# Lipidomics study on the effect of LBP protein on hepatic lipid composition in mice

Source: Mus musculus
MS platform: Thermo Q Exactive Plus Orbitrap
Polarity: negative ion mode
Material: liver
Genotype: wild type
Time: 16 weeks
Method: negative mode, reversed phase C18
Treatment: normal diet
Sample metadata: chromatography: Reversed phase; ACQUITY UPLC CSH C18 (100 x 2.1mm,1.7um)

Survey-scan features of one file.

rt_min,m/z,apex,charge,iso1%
10.33,304.9121,1.0e5,-,-
10.33,435.8912,1.0e5,-,-
10.33,878.5098,8.6e4,-,-
10.33,456.8584,8.5e4,-,-
10.33,247.8080,8.5e4,-,-
10.33,524.8457,8.0e4,-,-
10.33,402.8820,7.0e4,-,-
10.33,440.8853,7.0e4,-,-
10.33,839.5577,6.1e4,-,-
10.33,439.8854,5.2e4,-,-
10.33,372.8988,4.9e4,-,-
10.33,468.8936,4.4e4,-,-
10.35,902.5102,1.0e5,-,-
10.35,258.9140,8.8e4,-,-
10.35,455.0994,5.5e4,-,-
10.35,341.2674,3.9e4,-,-
10.38,956.5316,2.4e5,1,59
10.38,1170.5230,1.1e5,-,-
10.38,269.1740,5.1e4,-,-
10.40,982.5354,1.7e5,1,71
10.40,1024.5213,9.9e4,-,-
10.40,227.0905,8.0e4,-,-
10.40,493.2389,7.8e4,-,-
10.40,1089.4986,7.7e4,-,-
10.40,215.0646,7.1e4,-,-
10.40,253.1426,7.0e4,-,-
10.40,224.8949,6.0e4,-,-
10.40,225.9580,5.6e4,-,-
10.42,1044.5030,2.5e5,1,57
10.42,1752.1475,1.5e5,1,116
10.42,207.9037,1.4e5,-,-
10.42,1012.5554,1.4e5,-,-
10.42,1112.4915,1.2e5,1,52
10.42,1017.5219,1.2e5,-,-
10.42,1021.5144,1.0e5,-,-
10.42,224.6437,8.5e4,-,-
10.42,208.1485,7.3e4,-,-
10.42,248.0545,6.0e4,-,-
10.42,814.5562,4.7e4,-,-
10.45,1096.5173,2.0e5,1,50
10.45,215.0190,1.7e5,-,-
10.45,459.3239,1.3e5,-,-
10.45,950.5351,1.2e5,-,-
10.45,1164.5027,8.3e4,-,-
10.45,298.9999,7.6e4,-,-
10.45,230.0472,7.3e4,-,-
10.45,228.9581,7.0e4,-,-
10.45,346.0159,6.3e4,-,-
10.45,303.1428,6.3e4,-,-
10.45,1171.5231,6.0e4,-,-
10.45,1092.5051,5.9e4,-,-
10.45,1232.4912,5.6e4,-,-
10.45,215.1633,5.2e4,-,-
10.45,271.1532,4.2e4,-,-
10.47,892.6008,1.9e5,-,-
10.47,1180.4776,8.1e4,-,-
10.47,1025.5230,7.5e4,1,79
10.47,1102.4677,4.8e4,-,-
10.49,229.1063,7.1e4,-,-
10.49,228.1585,5.0e4,-,-
10.51,886.4827,1.8e5,1,75
10.51,1039.4875,1.8e5,1,42
10.51,736.5263,1.5e5,-,-
10.51,1100.4548,1.3e5,-,-
10.51,893.4841,1.3e5,-,-
10.51,908.4623,7.8e4,-,-
10.51,289.1272,5.6e4,-,-
10.54,1624.0420,2.2e5,1,114
10.54,953.4673,2.2e5,1,68
10.54,1032.4662,2.1e5,1,51
10.54,948.5025,1.9e5,1,62
10.54,918.4821,1.9e5,1,74
10.54,916.4273,1.7e5,-,-
10.54,208.6306,1.3e5,-,-
10.54,911.4639,1.1e5,-,-
10.54,1048.4393,1.1e5,1,104
10.54,1026.4493,1.0e5,-,-
10.54,309.1690,9.7e4,-,-
10.54,316.2552,9.6e4,-,-
10.54,1025.4507,8.9e4,-,-
10.54,299.1845,7.4e4,-,-
10.56,880.5164,2.2e5,1,76
10.56,301.5448,2.2e5,-,-
10.56,362.8730,2.1e5,1,22
10.56,500.3645,1.3e5,-,-
10.56,232.9299,1.1e5,-,-
10.56,457.3138,9.9e4,-,-
10.56,203.0905,9.8e4,-,-
10.56,390.8675,9.5e4,-,-
10.56,928.5159,9.2e4,-,-
10.56,241.1426,9.1e4,-,-
10.56,390.9038,7.8e4,-,-
10.56,255.1946,7.1e4,-,-
10.56,826.5533,6.9e4,-,-
10.56,241.1791,6.2e4,-,-
10.56,281.2106,5.3e4,-,-
10.56,312.2242,5.0e4,-,-
10.56,207.0492,4.7e4,-,-
10.58,892.4803,2.4e5,-,-
10.58,868.6016,1.6e5,-,-
10.58,505.3290,1.5e5,-,-
10.58,247.8079,1.3e5,-,-
10.58,960.4685,1.2e5,1,59
10.58,915.5924,1.2e5,-,-
10.58,1116.4245,9.9e4,-,-
10.58,377.0832,9.7e4,-,-
10.58,211.1321,9.2e4,-,-
10.58,1016.4892,7.8e4,-,-
10.58,221.1528,7.7e4,-,-
10.58,1028.4559,6.6e4,-,-
10.58,213.1479,5.9e4,-,-
10.58,341.2672,4.8e4,-,-
10.58,486.3485,4.6e4,-,-
10.61,1106.4709,1.5e5,-,-
10.61,762.5620,9.1e4,1,65
10.63,588.8945,9.4e4,-,-
10.65,948.5899,2.0e5,1,57
10.65,215.0668,5.0e4,-,-
10.65,217.1058,3.4e4,-,-
10.68,460.3278,3.7e4,-,-
10.70,1060.5641,1.8e5,1,55
10.70,846.5737,1.6e5,1,51
10.70,341.1066,9.0e4,-,-
10.70,1128.5512,8.2e4,-,-
10.70,986.5609,7.4e4,1,60
10.70,493.2387,6.8e4,-,-
10.70,214.1506,6.7e4,-,-
10.70,346.0157,3.3e4,-,-
10.72,1590.8376,1.8e5,1,86
10.72,1455.3648,1.6e5,-,-
10.72,878.5942,1.2e5,1,62
10.72,789.6108,8.7e4,-,-
10.72,443.2984,6.1e4,-,-
10.72,788.5776,6.1e4,-,-
10.72,243.0857,3.8e4,-,-
10.72,245.1010,3.7e4,-,-
10.72,664.4331,3.6e4,-,-
10.74,842.5277,2.2e5,1,56
10.74,827.5129,1.7e5,-,-
10.74,826.4968,1.6e5,-,-
10.74,885.5444,1.4e5,-,-
10.74,301.5430,1.4e5,-,-
10.74,862.4854,1.1e5,1,44
10.74,840.5015,1.0e5,-,-
10.74,856.5168,8.3e4,-,-
10.74,954.5619,8.1e4,-,-
10.74,581.5237,7.1e4,-,-
10.74,910.5142,6.6e4,-,-
10.74,267.1418,6.5e4,-,-
10.74,469.0181,5.9e4,-,-
10.74,513.3399,3.8e4,-,-
10.74,317.1584,3.3e4,-,-
10.74,299.0002,3.3e4,-,-
10.74,827.5564,3.2e4,-,-
10.77,940.4788,2.4e5,1,52
10.77,1014.4827,2.4e5,1,63
10.77,888.4646,2.1e5,1,47
10.77,868.4807,1.7e5,1,63
10.77,886.5747,1.5e5,1,60
10.77,1008.4667,1.3e5,-,-
10.77,818.5278,1.2e5,-,-
10.77,956.4528,1.2e5,-,-
10.77,924.5055,1.0e5,-,-
10.77,936.4682,9.3e4,1,43
10.77,892.4283,9.3e4,-,-
10.77,894.4843,8.7e4,1,63
10.77,1076.4533,7.8e4,-,-
10.77,1004.4559,6.5e4,-,-
10.77,1277.8013,6.4e4,-,-
10.77,1439.8698,5.8e4,-,-
10.77,214.9520,5.8e4,-,-
10.77,297.2050,5.5e4,-,-
10.77,323.1841,4.6e4,-,-
10.77,205.0237,4.3e4,-,-
10.77,350.1231,4.1e4,-,-
10.77,207.1007,3.7e4,-,-
10.77,331.1740,3.3e4,-,-
10.79,1082.4708,1.2e5,1,45
10.79,663.4297,1.2e5,-,-
10.79,574.4941,1.1e5,-,-
10.79,832.5616,1.0e5,-,-
10.79,1261.8059,9.3e4,-,-
10.79,214.9922,5.3e4,-,-
10.81,936.5899,9.3e4,-,-
10.81,334.8953,3.9e4,-,-
10.81,292.0424,3.5e4,-,-
10.83,1251.7871,1.1e5,-,-
10.83,939.6258,6.2e4,-,-
10.83,926.5650,5.6e4,-,-
10.83,379.9192,4.0e4,-,-
10.86,858.5750,1.0e5,1,82
10.86,1235.7923,9.2e4,-,-
10.86,985.6305,5.1e4,-,-
10.86,232.9130,3.4e4,-,-
10.86,395.9057,3.2e4,-,-
10.88,1099.2658,1.2e5,1,87
10.88,223.0264,7.6e4,-,-
10.88,1102.2643,7.3e4,-,-
10.88,872.5586,4.2e4,-,-
10.88,482.8734,3.3e4,-,-
10.90,805.5759,6.7e4,-,-
10.90,618.8475,4.3e4,-,-
10.90,218.9805,4.2e4,-,-
10.90,714.8396,3.9e4,-,-
10.90,214.9484,3.9e4,-,-
10.90,579.2388,3.8e4,-,-
10.93,510.8783,1.4e5,-,-
10.93,840.6078,1.3e5,1,50
10.93,646.8531,6.9e4,-,-
10.93,588.6878,6.2e4,-,-
10.93,550.8599,4.2e4,-,-
10.93,249.9621,4.1e4,-,-
10.93,254.9372,4.1e4,-,-
10.93,827.3865,3.7e4,-,-
10.93,672.8558,3.7e4,-,-
10.93,410.8618,3.6e4,-,-
10.95,588.8945,2.3e5,-,-
10.95,582.8774,2.0e5,-,-
10.95,848.5378,1.8e5,-,-
10.95,752.5557,1.4e5,-,-
10.95,598.8504,1.4e5,-,-
10.95,656.8816,1.2e5,-,-
10.95,650.8645,1.0e5,-,-
10.95,504.8617,1.0e5,-,-
10.95,916.5254,8.8e4,-,-
10.95,508.8727,8.6e4,-,-
10.95,624.8648,6.6e4,-,-
10.95,816.6087,6.1e4,-,-
10.95,566.8338,5.9e4,-,-
10.95,317.9491,5.5e4,-,-
10.95,444.8882,5.2e4,-,-
10.95,712.8340,4.6e4,-,-
10.95,507.8730,4.5e4,-,-
10.95,566.8998,3.9e4,-,-
10.95,236.0133,3.2e4,-,-
10.97,928.5252,1.7e5,1,37
10.97,530.8626,1.7e5,-,-
10.97,644.8472,6.2e4,-,-
10.97,452.8610,4.3e4,-,-
10.97,702.8077,4.3e4,-,-
10.97,986.6335,3.9e4,-,-
10.97,526.8644,3.9e4,-,-
10.97,406.8780,3.8e4,-,-
10.97,430.8591,3.5e4,-,-
10.97,686.8341,3.4e4,-,-
11.00,912.5900,2.1e5,1,52
11.00,980.5770,8.9e4,1,56
11.00,1048.5631,5.9e4,1,46
11.00,208.0633,3.7e4,-,-
11.00,238.8684,3.4e4,-,-
11.02,262.8780,9.4e4,-,-
11.02,974.6058,5.7e4,1,88
11.02,898.5081,4.9e4,-,-
11.02,492.6141,3.6e4,-,-
11.02,582.8058,3.5e4,-,-
11.04,972.5127,1.5e5,1,46
11.04,950.6062,1.1e5,-,-
11.04,1040.4998,9.4e4,-,-
11.04,826.5098,6.6e4,-,-
11.04,385.9364,4.9e4,-,-
11.04,356.9195,4.5e4,-,-
11.04,296.8882,3.8e4,-,-
11.04,370.8840,3.7e4,-,-
11.04,412.8496,3.3e4,-,-
11.07,865.5768,7.1e4,-,-
11.07,660.8207,4.7e4,-,-
11.09,1469.8849,1.6e5,-,-
11.09,730.5358,1.5e5,1,46
11.09,633.5542,1.3e5,1,50
11.09,1456.8831,9.7e4,1,88
11.09,623.5258,6.2e4,-,-
11.09,940.6279,5.5e4,-,-
11.09,333.9359,5.3e4,-,-
11.09,401.9231,5.2e4,-,-
11.09,514.8161,3.3e4,-,-
11.11,886.5136,1.7e5,1,67
11.11,304.9123,1.2e5,-,-
11.11,954.5017,8.6e4,-,-
11.11,768.5136,7.4e4,-,-
11.11,488.8902,5.0e4,-,-
11.11,634.8210,4.9e4,-,-
11.11,1159.7128,4.3e4,1,103
11.11,364.8748,3.2e4,-,-
11.13,916.5251,1.3e5,1,44
11.13,372.8990,6.7e4,-,-
11.13,844.5444,6.4e4,-,-
11.13,984.5113,5.5e4,-,-
11.13,252.7759,4.6e4,-,-
11.13,757.5540,4.4e4,-,-
11.13,384.8724,3.9e4,-,-
11.13,231.0028,3.5e4,-,-
11.13,447.9062,3.5e4,-,-
11.13,511.8494,3.3e4,-,-
11.16,816.6081,7.8e4,-,-
11.16,640.8373,7.1e4,-,-
11.16,724.8687,6.0e4,-,-
11.16,398.8519,4.2e4,-,-
11.16,521.9100,4.1e4,-,-
11.16,214.9881,4.1e4,-,-
11.16,469.9104,3.9e4,-,-
11.16,500.8494,3.7e4,-,-
11.16,221.8405,3.5e4,-,-
11.16,728.8087,3.4e4,-,-
11.16,506.8584,3.4e4,-,-
11.16,314.9305,3.4e4,-,-
11.16,265.9488,3.2e4,-,-
11.18,211.8809,2.1e5,-,-
11.18,578.8663,8.8e4,-,-
11.18,572.8493,7.9e4,-,-
11.18,576.8603,7.4e4,-,-
11.18,692.8516,4.9e4,-,-
11.18,708.8246,4.3e4,-,-
11.18,734.8254,4.2e4,-,-
11.18,392.8933,4.2e4,-,-
11.18,588.8230,4.0e4,-,-
11.18,786.8386,3.8e4,-,-
11.18,492.8956,3.6e4,-,-
11.20,537.4855,1.6e5,1,34
11.20,556.8778,6.7e4,-,-
11.20,718.8518,6.5e4,-,-
11.20,248.8981,5.4e4,-,-
11.20,401.1202,3.8e4,-,-
11.20,438.8711,3.7e4,-,-
11.23,942.5626,1.8e5,1,45
11.23,1010.5497,1.0e5,-,-
11.23,443.8282,3.6e4,-,-
11.25,1536.8666,1.7e5,1,85
11.25,965.6141,1.4e5,-,-
11.25,440.8859,9.6e4,-,-
11.25,214.9482,4.5e4,-,-
11.25,527.3556,3.7e4,-,-
11.27,702.5406,1.6e5,1,40
11.27,870.6181,7.3e4,-,-
11.27,201.9391,3.4e4,-,-
11.30,301.5432,9.4e4,-,-
11.30,493.2390,8.0e4,-,-
11.30,1007.5870,5.7e4,-,-
11.30,215.0237,5.6e4,-,-
11.30,217.1059,4.6e4,-,-
11.30,225.9582,4.2e4,-,-
11.30,209.0799,4.0e4,-,-
11.30,221.1529,3.9e4,-,-
11.30,202.9379,3.2e4,-,-
11.32,962.5600,2.3e5,1,65
11.32,958.5482,2.2e5,1,52
11.32,728.5554,2.1e5,1,39
11.32,978.5329,2.1e5,1,37
11.32,1030.5481,2.0e5,1,48
11.32,208.1506,1.9e5,-,-
11.32,1046.5206,1.5e5,1,50
11.32,1098.5345,1.5e5,1,56
11.32,1172.5383,1.4e5,1,51
11.32,752.5563,1.4e5,1,62
11.32,849.5934,1.3e5,1,44
11.32,1207.7105,1.3e5,1,66
11.32,884.5650,1.2e5,-,-
11.32,914.5093,1.2e5,1,39
11.32,1114.5079,1.2e5,1,58
11.32,939.5991,1.0e5,-,-
11.32,208.4015,9.0e4,-,-
11.32,361.1611,9.0e4,-,-
11.32,908.6344,8.4e4,-,-
11.32,208.1568,8.3e4,-,-
11.32,985.5615,7.9e4,-,-
11.32,772.5829,7.9e4,-,-
11.32,1052.5401,6.0e4,1,100
11.32,229.1790,5.1e4,-,-
11.32,255.1220,4.8e4,-,-
11.32,324.2520,4.7e4,-,-
11.32,1042.5184,4.6e4,1,75
11.32,266.0189,3.9e4,-,-
11.32,275.1120,3.7e4,-,-
11.32,231.8692,3.6e4,-,-
11.32,202.1148,3.2e4,-,-
11.34,862.5531,1.4e5,1,72
11.34,1026.5356,1.3e5,1,49
11.34,916.5658,1.2e5,1,68
11.34,946.5828,9.5e4,-,-
11.34,974.5320,9.1e4,-,-
11.34,335.8889,8.8e4,-,-
11.34,1166.5199,8.2e4,1,72
11.34,1094.5212,7.7e4,-,-
11.34,1240.5236,6.7e4,-,-
11.34,1500.9059,6.6e4,1,116
11.34,1182.4934,6.0e4,-,-
11.34,225.1477,5.8e4,-,-
11.34,1162.5083,5.6e4,-,-
11.34,1234.5065,5.4e4,-,-
11.34,271.0054,5.2e4,-,-
11.34,215.0671,5.0e4,-,-
11.34,208.4075,4.9e4,-,-
11.34,403.2617,4.8e4,-,-
11.34,390.9036,4.8e4,-,-
11.34,346.0155,4.4e4,-,-
11.34,297.1688,4.4e4,-,-
11.34,207.1009,3.7e4,-,-
11.34,492.3587,3.5e4,-,-
11.36,950.6054,1.7e5,1,43
11.36,886.5542,9.4e4,-,-
11.36,1018.5924,6.3e4,-,-
